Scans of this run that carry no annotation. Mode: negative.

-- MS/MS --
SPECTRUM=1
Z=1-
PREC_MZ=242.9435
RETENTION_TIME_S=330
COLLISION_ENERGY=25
         mz  I(rel) [%]
-----------------------
    146.960          32
    174.955         100
    218.833           3
    225.149           5

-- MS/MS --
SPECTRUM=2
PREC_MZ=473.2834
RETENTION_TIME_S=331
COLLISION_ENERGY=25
         mz  I(rel) [%]
-----------------------
    171.865           8
    239.984           8
    268.881           8
    364.074           8
    382.755           7
    473.282         100

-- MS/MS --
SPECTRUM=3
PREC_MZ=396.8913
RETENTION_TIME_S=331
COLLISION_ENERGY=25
         mz  I(rel) [%]
-----------------------
     90.932          37
     95.855          23
    132.157          20
    146.922          64
    160.119          26
    192.929         100
    310.837          23

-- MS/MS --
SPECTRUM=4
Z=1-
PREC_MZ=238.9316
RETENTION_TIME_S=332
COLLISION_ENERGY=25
         mz  I(rel) [%]
-----------------------
    102.956         100
    195.139          20
    200.249          10

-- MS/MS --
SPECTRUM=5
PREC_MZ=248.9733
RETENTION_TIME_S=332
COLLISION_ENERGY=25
         mz  I(rel) [%]
-----------------------
    112.984           2
    248.973         100

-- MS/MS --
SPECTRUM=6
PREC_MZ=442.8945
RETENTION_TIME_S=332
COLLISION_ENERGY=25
         mz  I(rel) [%]
-----------------------
     75.350          25
     97.479          51
    102.955         100
    117.207          22
    152.778          17
    245.680          18
    323.046          22

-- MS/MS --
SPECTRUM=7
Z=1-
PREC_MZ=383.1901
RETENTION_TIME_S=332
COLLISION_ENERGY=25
         mz  I(rel) [%]
-----------------------
     99.924           7
    100.932           2
    115.920           5
    116.927          29
    178.947           1
    267.188           1
    322.092           1
    339.200           2
    353.180           2
    365.182           1
    371.189           3
    383.190         100

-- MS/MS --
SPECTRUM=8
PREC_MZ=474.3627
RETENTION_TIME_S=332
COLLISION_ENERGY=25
         mz  I(rel) [%]
-----------------------
    235.229           3
    327.243           3
    338.881           5
    348.265           2
    474.363         100

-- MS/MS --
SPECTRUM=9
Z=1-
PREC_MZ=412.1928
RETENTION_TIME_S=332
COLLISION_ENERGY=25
         mz  I(rel) [%]
-----------------------
     99.924          25
    115.919          26
    116.927          52
    368.203          14
    386.213         100
    412.191          16

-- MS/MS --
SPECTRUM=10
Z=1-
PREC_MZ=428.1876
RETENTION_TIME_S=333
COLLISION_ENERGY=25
         mz  I(rel) [%]
-----------------------
     99.924          95
    100.932          32
    115.919          44
    144.922          33
    221.773          22
    229.737          38
    233.876          42
    291.886          64
    324.289          27
    337.788          28
    383.190         100
    396.658          28

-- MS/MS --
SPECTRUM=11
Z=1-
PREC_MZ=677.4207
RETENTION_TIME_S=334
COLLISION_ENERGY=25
         mz  I(rel) [%]
-----------------------
    100.900          12
    114.037          27
    174.057          17
    192.065          12
    229.133          28
    255.114         100
    273.125          15
    377.422          13
    397.468          12
    599.447          26

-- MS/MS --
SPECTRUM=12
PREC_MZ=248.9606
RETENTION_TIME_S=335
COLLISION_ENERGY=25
         mz  I(rel) [%]
-----------------------
    112.984         100

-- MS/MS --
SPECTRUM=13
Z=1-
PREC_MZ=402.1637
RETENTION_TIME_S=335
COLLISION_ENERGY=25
         mz  I(rel) [%]
-----------------------
     99.925           6
    112.984           1
    115.919           2
    116.927           3
    118.899          13
    119.907           1
    129.974           1
    134.894           1
    135.901           6
    227.160           1
    328.828           1
    366.187          28
    402.164         100

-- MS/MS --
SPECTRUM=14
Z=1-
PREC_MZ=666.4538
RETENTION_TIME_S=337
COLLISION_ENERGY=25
         mz  I(rel) [%]
-----------------------
    116.927          11
    383.190         100

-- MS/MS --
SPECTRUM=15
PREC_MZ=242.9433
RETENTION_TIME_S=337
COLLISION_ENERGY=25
         mz  I(rel) [%]
-----------------------
    146.960          29
    174.955         100

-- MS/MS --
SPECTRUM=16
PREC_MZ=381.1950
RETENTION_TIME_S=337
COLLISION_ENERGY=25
         mz  I(rel) [%]
-----------------------
     97.929           9
    102.862           4
    113.925           6
    114.933          25
    131.884           3
    137.968           4
    174.956           5
    244.892           5
    381.196         100

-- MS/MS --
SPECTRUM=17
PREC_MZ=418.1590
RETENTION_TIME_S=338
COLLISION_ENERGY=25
         mz  I(rel) [%]
-----------------------
    157.988          33
    207.895          25
    331.937          24
    383.189         100

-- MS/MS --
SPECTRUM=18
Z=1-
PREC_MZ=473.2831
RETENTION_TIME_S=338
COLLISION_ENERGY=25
         mz  I(rel) [%]
-----------------------
     80.998           2
    442.274           2
    473.283         100

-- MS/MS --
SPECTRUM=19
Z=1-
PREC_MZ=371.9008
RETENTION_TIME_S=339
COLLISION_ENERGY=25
         mz  I(rel) [%]
-----------------------
    103.919          64
    127.984          42
    130.849          39
    191.202          44
    235.925         100
    236.014          73
    316.052          42

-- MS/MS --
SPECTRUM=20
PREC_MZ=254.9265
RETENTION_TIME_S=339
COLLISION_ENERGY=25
         mz  I(rel) [%]
-----------------------
     78.957          11
    112.985           6
    113.042           6
    159.896           6
    186.941         100
    238.873           6
    243.811           6
    254.925           9

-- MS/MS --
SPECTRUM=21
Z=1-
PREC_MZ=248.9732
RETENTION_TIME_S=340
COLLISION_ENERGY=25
         mz  I(rel) [%]
-----------------------
    112.984           3
    248.973         100

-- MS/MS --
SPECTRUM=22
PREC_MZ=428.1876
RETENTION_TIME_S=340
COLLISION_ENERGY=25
         mz  I(rel) [%]
-----------------------
     99.924          72
    100.932          28
    115.919          77
    116.927          21
    144.922          32
    316.383          27
    383.190         100

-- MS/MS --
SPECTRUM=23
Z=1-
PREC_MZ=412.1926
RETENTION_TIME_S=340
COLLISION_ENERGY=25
         mz  I(rel) [%]
-----------------------
     78.907           9
     87.962           9
     99.924          25
    115.919          28
    116.927          50
    124.032           9
    131.009           8
    386.213         100

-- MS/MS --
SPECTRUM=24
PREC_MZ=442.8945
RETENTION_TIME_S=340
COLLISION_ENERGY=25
         mz  I(rel) [%]
-----------------------
    102.955         100
    160.892          16
    170.944          19
    238.932          21

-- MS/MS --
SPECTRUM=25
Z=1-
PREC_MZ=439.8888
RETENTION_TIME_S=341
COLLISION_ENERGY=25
         mz  I(rel) [%]
-----------------------
     93.454          41
     97.478         100
    137.648          40
    235.926         100

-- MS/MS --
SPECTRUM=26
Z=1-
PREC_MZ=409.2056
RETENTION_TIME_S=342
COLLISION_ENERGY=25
         mz  I(rel) [%]
-----------------------
     99.924          14
    105.026           5
    106.103           5
    116.927          29
    161.087           6
    162.195           6
    409.205         100

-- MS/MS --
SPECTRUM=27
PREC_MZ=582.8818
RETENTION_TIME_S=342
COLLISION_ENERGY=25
         mz  I(rel) [%]
-----------------------
     80.041          20
     80.974          17
     82.871          15
     92.969          22
    174.955          93
    242.943         100
    300.905          19
    310.929          26
    519.195          19

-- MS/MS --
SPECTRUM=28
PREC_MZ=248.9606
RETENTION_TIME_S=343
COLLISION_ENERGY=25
         mz  I(rel) [%]
-----------------------
    112.984         100

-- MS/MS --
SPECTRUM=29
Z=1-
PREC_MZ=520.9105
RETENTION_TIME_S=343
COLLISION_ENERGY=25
         mz  I(rel) [%]
-----------------------
     83.690          14
     95.618          14
     97.475          26
     97.482          30
     99.654          13
    102.512          14
    112.984         100
    122.209          13
    156.609          14
    248.961          33
    518.890          16

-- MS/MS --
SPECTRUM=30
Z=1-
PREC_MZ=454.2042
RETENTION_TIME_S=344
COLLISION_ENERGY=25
         mz  I(rel) [%]
-----------------------
     97.476         100
    115.396          70
    160.200          76
    195.889          74

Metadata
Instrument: Thermo Q Exactive Orbitrap
Run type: pooled QC
Method: negative ion mode
Sample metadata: sample source: Renal cancer cells (RCC4) Factor Value[Ion; material: Renal cancer cells (RCC4); chromatography: Reversed phase; ACQUITY UPLC CSH C18 (150 x 2.1mm,1.7um)
Data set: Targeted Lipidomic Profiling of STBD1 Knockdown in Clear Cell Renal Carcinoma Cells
